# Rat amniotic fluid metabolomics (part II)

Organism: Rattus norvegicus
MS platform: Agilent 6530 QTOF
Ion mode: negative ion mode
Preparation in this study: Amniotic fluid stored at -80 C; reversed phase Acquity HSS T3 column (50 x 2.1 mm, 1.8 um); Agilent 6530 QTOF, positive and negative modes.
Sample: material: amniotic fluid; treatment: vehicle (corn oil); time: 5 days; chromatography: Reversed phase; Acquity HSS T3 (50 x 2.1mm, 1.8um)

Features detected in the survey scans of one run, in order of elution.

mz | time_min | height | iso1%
864.533 | 24.84 | 1.5e3 | 51
431.193 | 24.84 | 9.5e2 | -
203.886 | 24.84 | 2.5e3 | -
194.925 | 24.84 | 1.7e3 | -
207.924 | 24.85 | 2.9e3 | -
171.139 | 24.85 | 2.2e3 | -
195.811 | 24.85 | 1.9e3 | -
193.942 | 24.85 | 1.4e3 | -
369.240 | 24.85 | 1.2e3 | 30
137.899 | 24.85 | 9.1e2 | -
138.895 | 24.86 | 3.1e3 | -
352.918 | 24.86 | 2.1e3 | -
184.898 | 24.86 | 1.6e3 | -
393.148 | 24.86 | 1.2e3 | -
779.583 | 24.86 | 9.5e2 | -
777.611 | 24.87 | 3.8e3 | -
362.945 | 24.87 | 3.0e3 | 33
778.600 | 24.87 | 2.4e3 | -
767.575 | 24.87 | 1.0e3 | -
845.597 | 24.88 | 1.0e3 | -
189.917 | 24.88 | 9.0e2 | -
311.168 | 24.88 | 8.9e2 | -
790.541 | 24.89 | 2.5e3 | 55
128.880 | 24.89 | 2.0e3 | -
827.627 | 24.89 | 1.2e3 | -
338.905 | 24.89 | 9.0e2 | -
269.842 | 24.89 | 8.9e2 | -
838.597 | 24.89 | 3.5e3 | 58
877.645 | 24.89 | 2.1e3 | -
828.599 | 24.89 | 9.9e2 | -
269.838 | 24.89 | 8.9e2 | -
140.899 | 24.90 | 1.1e3 | -
906.582 | 24.90 | 9.7e2 | 89
233.861 | 24.90 | 9.7e2 | -
946.578 | 24.91 | 1.4e3 | 60
749.533 | 24.91 | 1.4e3 | -
175.955 | 24.91 | 1.1e3 | -
179.842 | 24.91 | 9.6e2 | -
195.849 | 24.92 | 1.1e3 | -
414.887 | 24.92 | 1.0e3 | -
184.899 | 24.93 | 1.5e3 | -
368.891 | 24.93 | 9.8e2 | -
742.539 | 24.94 | 2.7e3 | 56
101.024 | 24.94 | 2.5e3 | -
278.895 | 24.94 | 9.5e2 | -
327.186 | 24.96 | 1.3e3 | -
834.529 | 24.97 | 3.4e3 | 50
896.498 | 24.97 | 1.4e3 | 42
311.167 | 24.97 | 1.0e3 | -
902.516 | 24.98 | 1.4e3 | 54
964.491 | 24.99 | 1.2e3 | -
792.562 | 24.99 | 1.0e3 | -
221.902 | 24.99 | 1.2e3 | -
293.177 | 24.99 | 1.1e3 | -
990.566 | 25.00 | 3.3e3 | 62
985.549 | 25.00 | 2.4e3 | 45
941.540 | 25.00 | 1.1e3 | 44
400.158 | 25.00 | 1.0e3 | -
171.947 | 25.00 | 9.5e2 | -
984.549 | 25.01 | 4.6e3 | 48
428.188 | 25.01 | 2.8e3 | 42
912.552 | 25.01 | 2.5e3 | 57
391.288 | 25.01 | 2.0e3 | -
974.523 | 25.01 | 1.2e3 | 54
159.946 | 25.02 | 2.7e3 | -
980.535 | 25.02 | 1.3e3 | 56
762.563 | 25.02 | 1.0e3 | 53
571.497 | 25.03 | 2.0e3 | 51
403.164 | 25.03 | 1.5e3 | 32
847.565 | 25.03 | 1.3e3 | -
581.525 | 25.03 | 9.4e2 | -
800.625 | 25.04 | 3.7e3 | 55
393.160 | 25.04 | 1.2e3 | -
667.472 | 25.04 | 1.1e3 | 44
810.526 | 25.04 | 8.8e2 | -
790.597 | 25.04 | 3.6e3 | 52
886.565 | 25.04 | 2.1e3 | 50
193.943 | 25.04 | 1.3e3 | -
219.953 | 25.04 | 1.1e3 | -
284.268 | 25.05 | 1.4e3 | -
793.588 | 25.05 | 1.2e3 | -
774.543 | 25.06 | 1.3e3 | -
260.904 | 25.06 | 8.9e2 | -
820.563 | 25.07 | 4.3e3 | 56
696.489 | 25.07 | 4.0e3 | 58
960.553 | 25.07 | 2.6e3 | 60
431.195 | 25.07 | 1.0e3 | -
956.540 | 25.07 | 9.3e2 | 51
960.547 | 25.08 | 2.7e3 | 56
182.899 | 25.08 | 2.3e3 | -
966.567 | 25.08 | 2.3e3 | 57
916.535 | 25.08 | 1.1e3 | 57
175.958 | 25.08 | 9.3e2 | -
184.899 | 25.09 | 1.5e3 | -
260.908 | 25.09 | 9.8e2 | -
289.919 | 25.09 | 9.7e2 | -
278.890 | 25.09 | 9.4e2 | -
159.950 | 25.09 | 2.5e3 | -
853.645 | 25.09 | 1.7e3 | -
140.899 | 25.09 | 9.2e2 | -
